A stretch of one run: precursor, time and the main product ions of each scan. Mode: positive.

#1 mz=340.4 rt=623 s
340.4;1000, 338.3;83, 87.9;46, 301.1;43, 292.0;43, 132.0;39, 334.3;39, 249.7;36, 319.9;35, 223.2;34, 285.3;33, 340.6;31, 322.3;28

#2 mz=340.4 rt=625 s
340.4;1000, 338.3;153, 153.1;56, 314.6;42, 48.3;41, 156.1;41, 93.1;40, 296.9;40, 338.1;40, 165.3;39, 178.7;39, 340.2;39, 181.2;34, 297.8;34, 315.2;34, 184.2;31, 270.3;31, 321.3;30, 340.2;27

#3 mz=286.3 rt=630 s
286.3;1000, 284.3;829, 284.3;92, 119.5;91, 144.1;75, 243.9;68, 74.8;66, 192.9;66, 268.3;66, 198.0;65, 122.1;64, 138.1;64, 159.1;64, 264.4;64, 286.4;64, 129.0;62, 192.7;61, 174.9;57, 195.9;57, 216.9;55, 258.2;52

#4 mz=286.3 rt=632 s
286.3;1000, 284.3;583, 149.5;56, 151.9;54, 245.9;54, 85.3;53, 112.3;51, 123.9;51, 133.9;48, 115.8;47, 268.3;47, 138.0;44, 284.2;44, 81.2;40, 131.2;40, 145.5;40, 261.0;40, 150.9;39, 203.6;38, 261.9;38, 243.9;38, 246.6;38, 91.1;37, 220.9;37, 218.9;36, 65.4;35, 174.0;35, 216.9;34

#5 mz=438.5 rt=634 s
438.5;1000, 242.9;39, 438.4;37, 438.8;37, 132.1;36, 172.2;34, 185.9;34, 426.0;32, 298.6;32, 269.1;30, 161.4;29, 384.4;29, 428.0;29, 362.3;28, 123.1;28, 184.9;27, 223.0;27, 347.6;27, 81.9;26, 242.3;26, 250.6;26, 186.9;26, 235.0;26, 273.9;26, 389.2;26, 362.9;25, 372.8;25, 434.7;25

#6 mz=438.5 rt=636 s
438.5;1000, 203.0;25, 89.1;24, 373.2;23, 212.2;22, 101.0;22, 438.6;21, 165.8;21, 234.9;20, 438.9;20, 286.3;20, 301.2;20, 306.9;20, 218.4;19, 283.6;19, 185.9;19, 243.3;19, 390.8;19, 406.2;19, 238.9;18, 253.9;17, 338.1;17, 121.9;17, 159.0;17, 172.9;17, 173.6;17, 242.3;17, 330.7;17

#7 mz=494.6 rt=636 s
494.6;1000, 226.9;214, 492.5;82, 362.9;81, 270.3;78, 288.9;58, 337.2;50, 265.1;45, 186.0;43, 392.8;42, 184.9;39, 243.3;39, 357.1;39, 276.0;36, 190.9;35, 191.0;35, 108.0;34, 270.4;34, 433.0;34, 481.6;34, 121.7;33, 281.8;33, 404.6;33, 430.9;33, 159.0;33, 173.2;33, 229.6;33, 254.3;33

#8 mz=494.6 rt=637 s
494.6;1000, 227.0;151, 362.9;107, 362.7;40, 492.5;40, 294.9;35, 430.9;34, 478.5;33, 270.3;31, 226.3;30, 410.2;30, 457.2;30, 157.0;28, 91.0;28, 242.3;27, 494.3;26, 426.8;25, 294.5;24, 357.1;24, 434.7;24, 290.9;23, 258.3;23, 423.0;23, 184.9;22, 288.9;22, 349.3;22, 420.9;22, 425.1;22

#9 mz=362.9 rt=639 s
227.0;1000, 159.0;472, 363.2;215, 361.2;200, 362.7;90, 155.4;76, 360.2;76, 320.2;74, 71.8;71, 106.2;71, 227.0;69, 294.9;66, 363.2;66, 108.1;64, 249.9;64, 228.0;61, 360.2;61, 323.0;60, 334.8;60, 182.9;57, 184.9;55, 294.3;55, 252.9;52, 360.3;50

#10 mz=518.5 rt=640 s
518.5;1000, 516.3;339, 268.3;281, 308.2;271, 260.9;266, 175.9;255, 307.2;255, 256.3;250, 518.8;250, 306.9;245, 184.9;234, 518.3;234, 243.9;229, 279.1;229, 381.3;229, 314.9;224, 73.6;208, 205.0;203, 252.9;203, 330.8;203, 454.0;203, 436.1;198, 518.4;198, 242.9;193, 201.0;188, 515.4;188, 516.4;188, 516.3;182

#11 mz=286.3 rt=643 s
286.3;1000, 284.3;154, 284.3;150, 268.3;135, 263.9;97, 211.2;91, 248.2;81, 144.1;79, 234.9;75, 243.9;75, 87.3;73, 133.1;72, 49.2;70, 220.9;69, 217.1;66, 190.0;64, 219.9;61, 174.1;60, 156.1;57

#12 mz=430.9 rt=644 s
227.0;1000, 159.0;166, 91.0;127, 196.8;91, 116.6;75, 162.3;71, 228.0;71, 320.9;71, 134.0;68, 365.0;67, 428.4;62, 229.0;61, 245.0;61, 90.6;59, 85.4;56, 157.0;52, 158.1;51, 311.3;51, 431.3;48, 429.3;38

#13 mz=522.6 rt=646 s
522.6;1000, 480.5;66, 270.3;62, 519.3;32, 504.1;30, 168.4;28, 302.2;27, 512.7;27, 491.3;26, 522.3;26, 184.9;25, 315.2;25, 522.7;25, 482.5;25, 519.9;25, 522.5;25, 108.1;24, 252.9;24, 420.3;24, 522.3;24, 379.2;24, 481.5;24, 227.0;23, 265.2;23, 519.4;23, 317.9;23, 389.9;23, 456.8;23

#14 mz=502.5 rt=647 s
502.5;1000, 226.9;142, 184.9;116, 388.9;72, 159.0;69, 320.9;68, 500.5;53, 502.3;50, 371.2;44, 91.2;42, 389.9;42, 306.8;40, 466.5;40, 93.0;37, 243.9;37, 364.9;37, 123.9;36, 186.9;34, 228.0;34, 348.0;34, 500.4;34, 116.1;33, 252.9;32, 336.9;31, 337.0;31, 362.9;31, 458.8;31, 456.9;30

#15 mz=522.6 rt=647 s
522.6;1000, 270.3;64, 480.5;61, 320.9;50, 481.5;46, 519.4;37, 184.9;34, 209.9;34, 411.3;34, 185.9;33, 252.9;33, 388.8;32, 520.4;32, 298.9;32, 355.1;32, 159.0;31, 185.0;31, 520.6;30, 386.6;30, 519.8;30, 442.0;29, 520.5;28, 327.3;28, 452.3;28, 456.9;28, 476.2;28, 271.3;27, 362.9;26

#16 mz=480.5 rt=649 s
480.5;1000, 256.3;48, 256.3;33, 177.2;31, 228.2;30, 257.6;29, 277.2;23, 209.4;23, 130.1;22, 480.3;22, 109.1;21, 154.3;21, 228.3;20, 471.8;20, 133.1;20, 284.3;20, 102.1;19, 156.9;19, 337.6;19, 226.9;19, 355.4;19, 384.1;19, 185.0;18, 231.5;18, 324.3;18, 447.1;18, 204.0;17, 243.9;17

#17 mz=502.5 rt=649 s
502.5;1000, 184.9;120, 227.0;105, 159.0;86, 161.0;78, 502.4;73, 500.5;69, 499.3;67, 405.5;61, 229.0;59, 499.4;59, 320.9;58, 352.9;57, 437.2;57, 500.5;57, 338.3;56, 456.8;56, 502.8;56, 362.9;52, 388.8;52, 394.0;52, 106.9;51, 161.1;51, 336.8;51, 211.0;49, 267.1;48, 414.8;48, 70.4;47

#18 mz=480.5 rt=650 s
480.5;1000, 257.3;68, 227.0;64, 256.3;48, 441.3;42, 129.6;38, 462.5;33, 154.2;31, 391.4;31, 405.0;31, 91.0;29, 228.2;29, 409.3;28, 205.6;28, 400.9;28, 150.2;27, 285.3;27, 241.9;27, 415.0;27, 214.2;26, 284.3;26, 356.3;26, 413.2;26, 279.9;25, 452.8;25, 469.9;25, 288.0;24, 460.3;24

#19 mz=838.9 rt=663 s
226.9;1000, 566.9;553, 702.9;341, 634.9;319, 228.0;255, 430.9;244, 567.9;174, 294.9;154, 362.9;144, 159.0;128, 702.9;122, 770.8;122, 421.8;112, 431.9;112, 201.0;110, 287.1;108, 273.0;102, 748.8;102, 173.2;100, 556.8;100, 570.9;94, 530.9;90, 612.6;90, 635.9;90, 473.8;88, 680.9;86, 817.1;86, 291.2;82

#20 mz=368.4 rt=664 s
368.4;1000, 282.3;944, 326.3;671, 327.3;123, 283.3;117, 368.4;113, 252.9;98, 122.0;88, 327.4;81, 241.8;77, 366.4;74, 308.3;67, 218.2;66, 261.9;63, 366.1;63, 186.9;61, 202.6;61, 324.3;61, 279.3;60, 200.1;59, 130.6;57, 368.3;57, 197.7;56, 240.7;56, 320.9;56, 239.9;54, 284.5;54, 210.0;53

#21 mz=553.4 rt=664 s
497.3;1000, 498.3;643, 553.4;160, 441.2;158, 508.5;151, 499.3;133, 550.6;124, 551.3;122, 334.3;107, 166.1;100, 442.2;89, 538.3;85, 551.6;83, 474.8;78, 216.9;77, 240.3;72, 476.3;72, 233.9;71, 270.0;71, 518.3;71, 133.1;69, 268.3;69, 285.8;69, 371.2;69, 498.4;69, 499.3;69, 303.9;67, 257.3;66

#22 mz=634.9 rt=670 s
227.0;1000, 362.9;629, 430.9;461, 159.0;406, 206.6;114, 632.8;114, 112.3;110, 631.1;104, 566.9;94, 476.8;90, 183.5;88, 269.1;88, 363.9;82, 499.8;82, 633.0;82, 160.0;80, 492.4;80, 560.8;78, 228.0;76, 432.9;76, 632.2;75, 281.3;73, 227.4;71, 296.9;71, 320.9;71, 505.9;71, 631.4;71, 295.4;69

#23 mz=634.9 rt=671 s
227.0;1000, 159.0;814, 362.9;683, 430.9;580, 498.9;272, 431.9;270, 294.9;219, 363.9;186, 364.9;126, 566.9;107, 598.4;98, 91.0;95, 254.2;86, 502.9;86, 494.9;84, 123.3;79, 270.3;77, 283.1;77, 482.5;77, 215.6;74, 631.4;74, 180.6;72, 365.4;72, 631.6;72, 330.4;71, 503.5;69, 599.9;69, 282.3;67

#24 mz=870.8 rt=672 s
226.9;1000, 566.9;210, 159.0;207, 430.9;152, 498.9;131, 114.7;104, 408.9;102, 353.9;98, 868.7;93, 406.8;91, 442.9;91, 601.4;89, 362.9;87, 230.0;85, 258.2;85, 725.7;81, 97.8;79, 261.1;79, 405.9;79, 702.9;79, 335.2;77, 399.0;77, 729.8;77, 747.0;77, 227.9;75, 349.2;75, 472.9;75, 557.4;75

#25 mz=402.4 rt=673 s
402.4;1000, 150.1;252, 132.1;146, 289.2;119, 372.2;117, 133.1;107, 105.1;95, 400.3;95, 201.0;89, 286.3;89, 88.4;85, 402.5;85, 400.2;83, 217.9;81, 400.2;79, 283.3;75, 400.3;65

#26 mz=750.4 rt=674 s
709.4;1000, 710.4;690, 711.4;386, 747.8;202, 748.9;202, 712.4;180, 226.9;178, 362.9;166, 746.8;140, 713.4;130, 242.9;127, 498.9;121, 447.9;104, 657.3;102, 710.2;100, 671.0;96, 475.1;93, 494.6;89, 680.5;87, 615.7;85, 745.8;85, 159.0;83, 243.9;83, 456.8;83, 618.0;83, 656.6;83, 684.2;83, 323.0;81

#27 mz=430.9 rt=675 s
227.0;1000, 159.0;200, 362.9;105, 228.0;89, 129.9;51, 295.9;48, 151.4;46, 201.2;44, 294.9;42, 429.2;41, 129.6;39, 208.5;39, 270.9;39, 299.0;39, 78.8;37, 115.8;37, 360.0;37, 227.0;36, 164.0;35, 226.8;35, 429.4;35, 295.2;34, 185.9;32, 312.3;32, 431.2;32, 363.9;31, 320.9;29, 252.9;25

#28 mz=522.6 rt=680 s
522.6;1000, 520.6;121, 270.3;72, 227.0;60, 388.8;50, 184.9;49, 480.5;42, 520.4;42, 353.8;40, 454.0;35, 520.5;35, 339.6;35, 456.6;34, 502.9;34, 372.5;33, 520.8;33, 393.3;30, 427.5;29, 280.3;28, 359.1;28, 337.9;28, 279.9;27, 481.5;27, 519.8;26, 489.3;26, 186.9;25, 254.3;25, 266.3;25

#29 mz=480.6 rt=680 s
480.6;1000, 132.6;80, 361.3;77, 242.9;73, 257.3;70, 438.5;70, 447.1;70, 174.9;68, 256.3;67, 441.3;67, 478.5;67, 54.0;65, 309.0;65, 448.1;65, 480.3;65, 415.3;63, 240.3;61

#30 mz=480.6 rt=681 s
480.5;1000, 145.1;78, 100.9;68, 284.3;59, 465.8;56, 159.0;55, 324.7;53, 423.6;51, 480.2;51, 321.7;48, 413.3;48, 216.9;45, 256.3;43, 478.2;40

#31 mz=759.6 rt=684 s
759.6;1000, 647.5;207, 227.0;155, 423.2;113, 648.5;105, 535.3;94, 517.3;75, 488.9;66, 404.9;50, 621.4;44, 757.5;44, 648.1;43, 243.9;41, 757.0;40, 232.9;39, 548.8;39, 93.5;38, 424.2;38, 697.6;38, 502.9;37, 757.6;37, 430.9;36, 354.9;35, 493.2;35, 531.1;35, 756.5;35, 301.1;35, 431.0;34

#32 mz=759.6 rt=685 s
759.6;1000, 647.4;185, 648.5;126, 535.3;93, 536.3;57, 352.9;41, 757.5;41, 558.9;40, 362.9;37, 227.0;34, 97.2;33, 423.2;32, 503.9;32, 298.9;29, 757.1;29, 206.1;28, 228.2;28, 218.9;27, 90.7;27, 243.9;27, 336.9;27, 736.9;26, 430.9;25, 717.6;25, 749.8;25, 755.5;25, 116.5;24, 352.8;24

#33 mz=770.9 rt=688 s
227.0;1000, 362.9;649, 498.9;510, 566.9;406, 159.0;399, 430.9;388, 634.9;299, 228.0;181, 770.9;144, 499.9;104, 153.4;99, 152.0;86, 501.0;82, 567.9;82, 92.0;81, 364.9;76, 296.0;74, 454.6;74, 465.2;72, 249.2;70, 703.9;70, 461.7;69, 642.2;69, 108.1;67, 624.0;67, 699.4;67, 62.3;65, 431.9;65

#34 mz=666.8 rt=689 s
227.0;1000, 362.9;350, 159.0;304, 496.6;139, 311.3;132, 430.9;128, 294.9;123, 282.3;114, 664.5;106, 625.6;99, 91.0;93, 254.3;86, 296.4;86, 283.3;82, 47.6;81, 498.9;81, 394.8;79, 559.8;79, 603.0;79, 664.7;79, 382.4;77, 664.4;75, 282.3;73, 363.9;73, 320.9;71, 538.6;71, 46.5;70, 346.8;70

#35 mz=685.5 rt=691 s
685.4;1000, 226.9;15, 430.9;8, 685.3;8, 685.7;7, 634.9;7, 196.1;6, 243.9;6, 362.9;6, 456.8;6, 566.9;6, 609.0;5, 683.0;5

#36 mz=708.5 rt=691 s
495.3;1000, 663.5;622, 551.3;539, 708.5;518, 664.5;443, 496.3;442, 439.2;421, 552.3;381, 607.4;300, 705.5;176, 242.9;112, 608.4;107, 497.3;91, 684.1;82, 538.6;80, 207.1;77, 440.2;77, 705.8;77, 552.4;76, 591.4;76, 119.2;74, 294.9;73, 426.9;73, 345.2;70, 628.9;70, 371.2;68, 295.9;67, 108.8;65

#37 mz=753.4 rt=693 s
685.4;1000, 686.4;403, 709.4;303, 710.4;271, 711.4;227, 753.4;216, 226.9;142, 712.4;134, 362.9;132, 687.4;132, 647.5;120, 749.5;110, 606.8;99, 235.1;97, 750.5;94, 465.3;87, 337.9;85, 383.2;84, 715.4;82, 348.8;80, 276.9;79, 753.6;79, 552.3;70, 147.1;69, 163.0;69, 108.0;67, 117.2;67, 278.2;67

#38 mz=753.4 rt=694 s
685.4;1000, 686.4;525, 711.4;177, 709.4;165, 226.9;154, 753.4;126, 712.4;105, 710.4;87, 687.4;74, 216.1;65, 384.7;62, 751.5;59, 447.9;58, 535.3;55, 230.9;53, 253.1;53, 669.2;52, 312.0;51, 353.8;51, 686.6;51, 235.9;49, 353.1;49, 434.9;49, 691.9;49, 746.9;49, 751.0;49, 430.9;48, 666.6;48

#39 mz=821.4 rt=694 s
685.4;1000, 686.4;651, 227.0;292, 687.4;137, 430.9;129, 818.6;127, 163.1;118, 159.0;102, 261.1;101, 143.1;99, 156.1;89, 159.0;89, 163.1;87, 244.9;87, 295.3;87, 759.6;87, 73.6;85, 242.9;85, 821.6;85, 158.1;83, 356.2;83, 488.8;83, 472.9;82, 818.6;82, 675.6;80, 162.1;78, 566.9;78, 686.9;78

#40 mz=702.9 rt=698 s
430.9;1000, 227.0;941, 362.9;359, 159.0;323, 498.9;252, 566.9;240, 228.0;185, 551.3;157, 699.0;148, 431.9;120, 663.5;117, 495.3;115, 699.5;109, 607.4;104, 294.9;95, 634.9;82, 638.5;82, 694.1;82, 585.4;79, 650.9;78, 568.9;76, 702.9;76, 432.9;75, 129.6;73, 669.5;73, 120.8;72, 124.0;72, 567.9;72

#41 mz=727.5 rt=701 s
685.4;1000, 686.4;475, 687.4;124, 727.5;40, 688.4;24

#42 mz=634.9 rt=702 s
430.9;1000, 227.0;943, 362.9;828, 159.0;205, 294.9;178, 566.9;176, 498.9;163, 431.9;146, 363.9;104, 135.2;89, 217.1;81, 340.4;81, 364.9;81, 50.8;80, 362.9;78, 252.6;77, 633.2;75, 395.9;72, 567.9;72, 67.2;71, 141.0;71, 135.0;69, 228.0;68, 271.0;68, 499.9;66, 500.9;66, 525.0;66, 600.9;66

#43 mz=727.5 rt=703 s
685.4;1000, 686.4;433, 687.4;109, 727.5;38, 688.4;22

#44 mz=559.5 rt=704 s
559.5;1000, 559.4;411, 556.4;190, 557.3;129, 528.7;121, 556.5;100, 292.0;98, 557.4;98, 423.1;96, 159.0;90, 422.9;90, 559.1;88, 491.1;86, 512.5;86, 201.1;84, 352.8;84, 330.9;82, 354.9;80, 216.9;78, 362.9;78, 420.9;78, 439.6;78, 352.9;76, 353.9;76, 464.7;76, 557.5;76, 153.5;74, 277.2;74

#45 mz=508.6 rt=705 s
508.5;1000, 256.3;89, 284.3;77, 506.5;51, 159.0;46, 490.1;42, 508.7;38, 282.3;37, 439.2;36, 172.9;33, 258.3;33, 346.8;33, 327.3;32, 285.3;32, 311.3;32, 159.2;30, 352.3;30, 493.5;30, 355.4;29, 102.1;28, 285.8;28, 497.1;28, 371.2;27, 505.8;27, 216.9;26, 240.3;26, 284.8;26, 419.3;26

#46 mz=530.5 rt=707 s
530.5;1000, 227.0;443, 159.0;161, 362.9;130, 430.9;92, 530.4;92, 510.5;90, 188.9;89, 528.5;89, 121.5;87, 527.6;85, 526.8;78, 182.2;73, 139.1;71, 271.3;71, 228.0;69, 527.3;69, 308.3;68, 455.7;66, 326.9;64, 343.9;64, 334.8;62

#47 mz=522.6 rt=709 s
522.6;1000, 520.6;141, 227.0;65, 520.9;46, 388.8;45, 148.1;44, 312.3;42, 321.0;41, 269.3;39, 271.3;39, 522.8;38, 336.9;37, 328.5;36, 520.4;36, 184.9;35, 270.3;35, 519.3;35, 520.5;35, 522.3;35, 404.2;34, 228.0;34, 201.0;33, 320.9;32, 240.3;31, 352.9;31, 455.3;31, 180.2;30, 374.6;29

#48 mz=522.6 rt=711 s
522.6;1000, 520.6;106, 271.3;68, 520.5;68, 271.3;63, 320.9;56, 84.1;52, 334.0;46, 227.0;42, 256.3;41, 218.9;40, 298.3;40, 183.1;39, 242.3;39, 519.4;39, 243.2;38, 255.3;37, 270.3;37, 307.5;37, 411.9;37, 407.0;36, 487.7;35, 184.9;33, 282.3;33, 385.2;33, 388.8;33, 400.0;33, 394.9;32

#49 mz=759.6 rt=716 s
759.6;1000, 647.4;459, 159.0;133, 648.5;127, 227.0;115, 536.3;99, 488.9;98, 626.8;90, 535.3;89, 430.9;84, 556.9;79, 624.8;76, 232.9;70, 396.3;63, 728.5;63, 311.1;62, 138.6;61, 249.1;58, 352.0;56, 325.0;55, 423.2;53, 648.8;53, 216.9;52, 251.0;52, 254.3;52, 759.7;52, 362.9;51, 433.2;51

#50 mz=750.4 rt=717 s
709.4;1000, 710.4;409, 711.4;394, 227.0;257, 693.3;230, 746.8;163, 159.0;110, 712.4;84, 362.9;73, 748.6;73, 135.0;72, 155.8;72, 431.9;72, 748.8;72, 494.6;69, 747.8;68, 414.3;67, 663.5;67, 747.6;65, 228.0;62, 447.9;62, 747.9;62, 495.5;61, 175.0;58, 586.9;57, 610.9;57, 631.4;57, 686.4;57

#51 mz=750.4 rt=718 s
709.4;1000, 710.4;658, 711.4;588, 712.4;277, 227.0;132, 685.4;117, 713.4;107, 750.5;91, 747.6;85, 694.4;78, 571.2;73, 686.4;71, 750.4;65, 514.8;60, 201.0;57, 695.4;57, 747.9;57, 622.5;56, 709.9;56, 227.9;55, 424.1;55, 514.0;55, 547.9;55, 362.9;53, 707.7;53, 746.8;53, 712.6;52, 284.8;51

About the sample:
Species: Cyanobacteria
Acquired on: maXis
Preparation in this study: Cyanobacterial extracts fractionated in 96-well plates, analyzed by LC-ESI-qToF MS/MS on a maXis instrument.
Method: LC-ESI-qToF MS/MS, maXis
Study: Cyanobacteria
